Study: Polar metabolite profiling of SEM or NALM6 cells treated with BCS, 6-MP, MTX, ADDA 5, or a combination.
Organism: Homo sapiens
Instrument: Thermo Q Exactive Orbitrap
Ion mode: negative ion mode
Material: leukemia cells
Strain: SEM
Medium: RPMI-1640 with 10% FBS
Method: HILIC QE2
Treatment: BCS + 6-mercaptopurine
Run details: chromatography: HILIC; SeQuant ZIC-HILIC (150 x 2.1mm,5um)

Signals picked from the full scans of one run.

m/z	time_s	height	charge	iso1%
124.042	604	2.6e5	-	-
81.046	604	2.1e5	-	-
95.980	604	1.9e5	-	-
487.100	604	1.8e5	-	-
381.044	605	1.2e6	-	-
274.057	605	9.6e5	-	-
365.084	605	3.9e5	1	15
213.002	605	2.2e5	-	-
152.037	605	2.0e5	-	-
365.038	605	1.9e5	-	-
129.015	605	1.7e5	-	-
264.073	605	1.7e5	-	-
428.028	606	2.2e5	-	-
346.056	606	1.8e5	-	-
160.042	606	1.8e5	-	-
147.025	608	4.2e5	-	-
249.062	608	3.7e5	-	-
458.040	608	2.7e5	-	-
382.080	608	2.7e5	1	10
323.029	609	2.7e5	-	-
426.023	609	2.5e6	1	12
165.061	609	7.3e5	-	-
191.011	609	4.2e5	-	-
457.056	609	4.2e5	-	-
129.015	609	3.2e5	-	-
267.072	609	2.9e5	-	-
364.070	609	2.6e5	-	-
191.092	609	2.1e5	-	-
256.237	609	1.9e5	-	-
219.052	609	1.7e5	-	-
318.095	611	2.6e5	-	-
191.029	611	4.7e5	-	-
128.000	611	4.2e5	-	-
339.057	612	7.0e5	-	-
218.031	612	6.5e5	-	-
481.040	612	2.6e5	-	-
165.021	612	2.5e5	-	-
447.090	612	1.9e5	-	-
302.534	614	1.2e6	-	-
152.982	614	5.6e5	-	-
